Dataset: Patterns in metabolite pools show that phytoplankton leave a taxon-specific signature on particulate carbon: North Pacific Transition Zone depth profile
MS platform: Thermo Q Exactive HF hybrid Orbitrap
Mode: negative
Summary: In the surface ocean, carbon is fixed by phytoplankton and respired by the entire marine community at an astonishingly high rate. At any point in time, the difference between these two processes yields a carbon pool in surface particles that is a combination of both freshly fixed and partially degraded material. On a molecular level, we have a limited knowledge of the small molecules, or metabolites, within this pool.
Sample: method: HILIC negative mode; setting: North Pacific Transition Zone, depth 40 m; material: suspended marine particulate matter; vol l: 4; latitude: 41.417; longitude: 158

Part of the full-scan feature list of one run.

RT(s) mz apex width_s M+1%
1140 128.035 8.8e4 14 -
1141 107.933 1.5e5 11 -
1142 60.957 3.4e5 18 -
1142 65.013 3.2e5 7 -
1142 107.024 2.4e5 9 -
1142 82.040 1.5e5 9 -
1142 138.066 1.1e5 7 -
1144 98.973 1.3e5 16 -
1144 358.841 1.0e5 6 -
1145 218.905 1.4e5 11 -
1146 61.009 2.7e5 13 -
1148 60.974 2.1e5 13 -
1148 78.958 1.6e5 20 -
1148 216.830 1.4e5 72 -
1149 138.019 1.2e5 8 -
1150 86.024 1.6e5 6 -
1150 456.809 8.7e4 7 -
1152 194.937 1.4e5 6 -
1152 128.035 1.2e5 6 -
1153 175.062 1.9e5 18 -
1153 90.009 1.2e5 14 -
1154 82.040 1.3e5 6 -
1155 61.018 4.1e5 7 -
1156 61.009 2.5e5 22 -
1156 88.003 1.4e5 25 -
1157 98.973 1.8e5 11 -
1157 249.977 1.7e5 9 -
1157 111.019 9.0e4 9 -
1158 221.801 1.2e5 25 -
1158 111.055 8.2e4 8 -
1159 218.905 1.3e5 13 -
1159 61.026 1.3e5 7 -
1160 212.835 3.5e5 10 -
1160 223.798 1.7e5 11 -
1160 358.842 1.4e5 20 -
1162 224.907 1.5e5 43 -
1162 117.018 1.3e5 8 -
1162 100.039 9.2e4 14 -
1163 61.005 2.3e5 15 -
1163 147.067 1.4e5 14 -
1163 216.919 8.8e4 10 -
1163 174.937 7.5e4 9 -
1164 214.080 7.6e4 9 -
1165 131.036 3.2e5 14 -
1165 227.558 2.1e5 39 -
1166 294.849 1.2e5 8 -
1167 133.051 2.7e5 7 -
1167 107.043 1.6e5 22 -
1167 138.019 1.0e5 15 -
1168 260.874 1.6e5 39 -
1169 78.958 1.6e5 43 -
1171 85.028 1.1e5 9 -
1172 209.030 1.5e5 16 -
1173 148.051 4.7e5 8 -
1173 92.024 4.4e5 7 -
1173 107.024 3.7e5 13 -
1173 163.062 3.0e5 15 -
1173 108.019 2.9e5 7 -
1173 130.040 2.6e5 18 -
1173 123.055 2.5e5 15 -
1173 82.040 2.2e5 32 -
1173 159.067 2.1e5 14 -
1173 99.019 2.0e5 8 -
1173 146.072 1.3e5 12 -
1173 169.833 1.1e5 9 -
1173 128.035 9.9e4 13 -
1175 138.066 1.7e5 6 -
1175 157.015 1.4e5 19 -
1175 226.054 1.1e5 6 -
1175 158.008 1.1e5 8 -
1176 134.035 3.5e5 17 -
1176 61.027 3.3e5 18 -
1176 97.040 2.2e5 19 -
1176 216.830 1.4e5 19 -
1176 114.019 1.1e5 11 -
1177 221.801 1.2e5 9 -
1178 72.992 1.3e5 7 -
1178 314.877 1.0e5 9 -
1179 143.071 1.5e5 9 -
1179 91.039 1.0e5 10 -
1179 116.906 9.1e4 7 -
1180 227.554 2.3e5 36 -
1182 152.917 3.2e5 83 -
1183 61.009 2.6e5 22 -
1183 61.037 1.4e5 8 -
1183 226.055 1.0e5 6 -
1183 93.008 8.9e4 8 -
1184 60.974 2.7e5 16 -
1185 61.002 4.7e5 9 -
1185 61.027 3.6e5 13 -
1185 223.798 1.8e5 19 -
1185 108.019 1.5e5 9 -
1185 117.019 1.0e5 14 -
1185 138.019 9.9e4 7 -
1185 88.003 9.4e4 9 -
1186 158.934 2.5e5 56 -
1186 159.067 1.1e5 8 -
1187 133.051 1.3e5 8 -
1188 65.013 2.1e5 8 -
1189 224.906 1.7e5 32 -
1190 60.957 3.3e5 24 -
1191 61.027 3.6e5 20 -
1191 221.801 1.3e5 14 -
1191 213.073 1.2e5 21 -
1192 192.910 2.2e5 30 -
1192 249.977 1.5e5 37 -
1192 226.054 1.3e5 6 -
1192 158.008 7.8e4 10 -
1192 308.049 1.3e5 23 -
1194 184.938 8.6e4 7 -
1195 122.035 3.3e5 8 -
1195 133.051 3.0e5 4 -
1195 130.040 2.9e5 4 -
1195 157.051 2.4e5 8 -
1195 93.008 2.2e5 7 -
1195 121.040 1.8e5 18 -
1195 172.062 1.6e5 4 -
1195 177.078 1.5e5 6 -
1195 98.973 1.4e5 43 -
1196 113.035 1.2e5 4 -
1197 110.035 2.1e5 8 -
1197 97.040 1.5e5 14 -
1197 169.833 1.4e5 51 -
1197 90.009 1.1e5 6 -
1197 96.008 8.6e4 7 -
1198 74.024 1.8e5 64 -
1198 167.836 1.5e5 21 -
1198 111.055 1.3e5 21 -
1198 114.019 1.2e5 8 -
1199 144.056 9.0e4 9 -
1199 126.935 8.6e4 8 -
1200 348.870 2.6e5 33 -
1201 61.003 4.0e5 18 -
1201 143.071 1.1e5 33 -
1202 61.027 3.0e5 33 -
1202 61.009 2.0e5 18 -
1202 117.018 1.1e5 17 -
1203 144.975 9.6e4 10 -
1204 318.859 8.9e4 8 -
1205 258.883 1.5e5 59 -
1207 107.024 3.1e5 4 -
1207 65.013 2.5e5 15 -
1207 116.906 1.3e5 10 -
1208 150.067 3.2e5 18 -
1208 107.933 1.1e5 13 -
1208 227.557 2.3e5 18 -
1208 103.998 1.2e5 13 -
1209 196.936 7.4e4 6 -
1211 122.967 9.4e4 10 -
1211 100.039 8.8e4 13 -
1212 131.036 4.5e5 6 -
1212 134.035 3.8e5 17 -
1212 122.035 3.7e5 5 -
1212 130.040 3.4e5 6 -
1212 120.056 3.2e5 12 -
1212 171.067 3.1e5 10 -
1212 121.051 3.0e5 9 -
1212 175.062 2.7e5 5 -
1212 160.051 2.6e5 4 -
1212 147.067 2.2e5 7 -
1212 189.078 2.1e5 20 -
1212 173.046 1.2e5 12 -
1212 198.078 1.2e5 10 -
1213 133.051 3.0e5 11 -
1213 194.927 2.9e5 6 -
1213 227.553 2.0e5 19 -
1213 91.039 8.3e4 12 -
1214 216.830 1.2e5 10 -
1216 249.977 1.7e5 17 -
1218 136.051 4.7e5 16 -
1218 149.046 1.8e5 23 -
1218 116.906 1.6e5 10 -
1218 202.073 1.1e5 15 -
1219 61.037 1.4e5 7 -
1220 107.043 1.6e5 29 -
1220 152.917 1.4e5 9 -
1220 199.170 1.4e5 9 -
1220 112.998 1.1e5 11 -
1221 216.831 1.1e5 8 -
1222 80.011 1.5e5 53 -
1222 188.939 1.2e5 10 -
1223 60.975 1.3e5 8 -
1224 118.903 1.2e5 16 -
1224 167.836 1.2e5 33 -
1224 213.073 1.2e5 10 -
1225 136.862 1.0e5 7 -
1227 61.010 2.0e5 10 -
1227 184.938 1.3e5 23 -
1227 61.010 1.3e5 16 -
1228 60.957 3.7e5 41 -
1229 60.974 2.0e5 28 -
1229 88.003 1.7e5 57 -
1231 227.553 2.2e5 21 -
1231 226.054 1.4e5 17 -
1232 163.062 4.9e5 6 -
1232 120.056 4.4e5 5 -
1232 123.055 3.9e5 6 -
1232 95.024 3.8e5 11 -
1232 134.035 3.8e5 8 -
1232 150.067 3.6e5 5 -
1232 125.035 3.5e5 6 -
1232 105.045 3.5e5 6 -
1232 107.024 3.5e5 10 -
1232 159.067 3.4e5 8 -
1232 130.040 3.4e5 7 -
1232 118.040 3.2e5 10 -
1232 171.067 3.0e5 4 -
1232 121.040 2.9e5 5 -
1232 189.078 2.8e5 4 -
1232 82.040 2.8e5 7 -
1232 147.067 2.7e5 7 -
1232 111.055 2.3e5 9 -
1232 111.019 2.3e5 26 -
1232 186.078 2.1e5 17 -
1232 177.078 2.0e5 7 -
1232 93.008 2.0e5 7 -
1232 166.061 1.7e5 8 -
1232 99.019 1.7e5 10 -
1232 149.046 1.7e5 13 -
1232 137.035 1.7e5 14 -
1232 114.019 1.6e5 47 -
1232 113.035 1.3e5 8 -
1232 91.039 1.2e5 7 -
1232 224.906 1.0e5 11 -
1232 123.019 9.3e4 6 -
1233 61.018 4.1e5 18 -
1233 131.036 4.0e5 6 -
1233 202.073 1.1e5 8 -
1234 85.028 9.5e4 7 -
1234 94.029 8.6e4 19 -
1234 100.039 8.2e4 8 -
1235 61.027 3.4e5 22 -
1235 61.009 2.0e5 23 -
1236 122.967 1.2e5 16 -
1236 157.015 1.2e5 51 -
1238 255.901 9.5e4 16 -
1240 60.957 3.2e5 12 -
1240 61.009 2.9e5 13 -
1241 97.972 1.8e5 81 -
1241 116.906 1.2e5 16 -
1242 127.896 2.8e5 54 -
1243 156.943 4.5e5 91 -
1243 116.934 4.3e5 37 -
1245 138.019 9.2e4 14 -
1246 126.935 1.1e5 5 -
1247 61.009 1.7e5 7 -
1247 113.035 9.8e4 8 -
1248 135.944 4.8e5 95 -
1248 136.862 1.4e5 24 -
1248 199.170 1.2e5 13 -
1249 226.054 1.0e5 12 -
1250 227.556 2.2e5 30 -
1250 177.078 1.1e5 25 -
1250 288.887 1.0e5 7 -
1251 65.997 2.5e5 8 -
1251 99.019 1.6e5 9 -
1252 61.004 2.2e5 37 -
1252 60.974 1.8e5 24 -
1252 249.977 1.7e5 49 -
1252 61.009 1.4e5 11 -
1253 149.009 1.3e5 49 -
1253 112.998 1.0e5 12 -
1254 61.027 3.5e5 24 -
1254 60.957 2.6e5 22 -
1254 224.906 1.3e5 21 -
1254 123.019 1.0e5 13 -
1256 138.066 1.3e5 21 -
1256 61.009 1.9e5 16 -
1256 61.037 1.4e5 9 -
1258 157.015 1.4e5 21 -
1261 262.908 3.5e5 82 -
1261 121.040 1.9e5 21 -
1261 111.055 1.7e5 24 -
1261 162.067 1.7e5 16 -
1261 189.078 1.4e5 29 -
1261 137.035 1.0e5 7 -
1261 190.073 9.7e4 7 -
1262 61.027 3.4e5 37 -
1265 60.974 1.6e5 15 -
1266 196.936 1.6e5 56 -
1268 99.019 1.0e5 10 -
1269 222.915 4.0e5 78 -
1269 116.906 1.5e5 22 -
1270 256.891 1.6e5 75 -
1271 116.934 4.0e5 69 -
1272 118.903 1.3e5 11 -
1273 328.880 2.3e5 52 -
1273 119.024 1.1e5 10 -
1274 288.887 1.5e5 10 -
1274 157.015 1.5e5 12 -
1274 186.078 1.4e5 8 -
1275 61.037 1.5e5 9 -
1276 117.019 1.4e5 18 -
1277 116.928 4.6e5 7 -
1278 93.008 1.9e5 12 -
1278 162.067 1.5e5 9 -
1278 187.062 1.5e5 8 -
1278 160.051 1.2e5 8 -
1279 65.013 3.7e5 12 -
1279 85.028 1.0e5 8 -
1281 60.974 1.9e5 16 -
1281 143.071 1.1e5 11 -
1282 61.009 2.5e5 43 -
1283 196.935 1.2e5 16 -
1285 221.801 8.8e4 9 -
1288 410.826 1.5e5 17 -
1289 131.036 4.7e5 5 -
1289 133.051 4.4e5 5 -
1289 146.035 1.7e5 6 -
1289 160.051 1.5e5 10 -
1289 133.040 1.4e5 8 -
1289 144.056 9.7e4 13 -
1290 244.906 2.7e5 21 -
1290 189.078 1.7e5 15 -
1291 60.979 1.7e5 14 -
1291 60.974 1.4e5 5 -
1291 216.830 1.3e5 6 -
1292 344.854 1.5e5 15 -
1292 226.054 1.2e5 17 -
1292 123.019 8.4e4 9 -
1293 61.027 3.8e5 38 -
1293 199.170 1.3e5 30 -
1293 116.906 1.1e5 13 -
1294 111.055 1.7e5 28 -
1294 158.008 8.5e4 10 -
1296 178.934 1.6e5 22 -
1298 570.693 8.0e4 9 -
1299 138.019 1.1e5 5 -
1300 204.913 2.6e5 23 -
1300 394.852 1.3e5 15 -
1300 164.046 1.2e5 18 -
1300 126.935 1.1e5 19 -
1300 117.018 1.1e5 12 -
1300 133.040 1.0e5 9 -
1301 310.878 2.2e5 16 -
1301 189.078 2.1e5 13 -
1301 72.992 1.1e5 8 -
1302 66.009 3.1e5 9 -
1302 65.997 2.6e5 8 -
1302 138.066 2.2e5 28 -
1302 173.083 1.3e5 13 -
1303 60.948 4.1e5 72 -
1303 416.843 3.2e5 10 -
1303 61.036 3.1e5 26 -
1304 160.949 2.1e5 22 -
1304 116.959 2.0e5 24 -
1304 352.865 1.9e5 6 -
1304 350.871 1.8e5 18 -
1304 344.878 1.6e5 7 -
1304 405.848 1.3e5 6 -
1305 291.896 2.0e5 13 -
1305 152.046 1.5e5 10 -
1305 146.035 1.2e5 6 -
1307 150.067 3.0e5 12 -
1307 355.874 2.2e5 10 -
1307 166.062 1.9e5 13 -
1307 187.062 1.7e5 13 -
1307 311.892 1.4e5 6 -
1307 144.056 1.2e5 10 -
1307 364.874 1.2e5 6 -
1307 417.856 1.1e5 8 -
1307 110.043 8.4e4 8 -
1308 61.017 4.4e5 16 -
1308 173.046 9.1e4 9 -
1309 139.975 1.5e5 6 -
1309 98.973 1.2e5 19 -
1311 60.974 2.1e5 19 -
1313 132.867 3.4e5 21 -
1313 182.931 1.8e5 6 -
1313 161.046 1.4e5 12 -
1314 60.957 3.4e5 16 -
1314 204.913 2.2e5 6 -
1314 136.862 1.4e5 17 -
1315 134.864 3.7e5 7 -
1315 227.557 2.3e5 19 -
1315 61.027 3.0e5 6 -
1315 178.934 1.8e5 5 -
1315 102.989 1.6e5 4 -
1316 244.906 3.2e5 6 -
1316 310.878 3.0e5 5 -
1317 416.843 3.8e5 4 -
1317 350.871 2.4e5 4 -
1317 145.978 1.7e5 5 -
1317 248.914 1.6e5 4 -
1317 94.924 1.6e5 4 -
1317 101.988 1.5e5 6 -
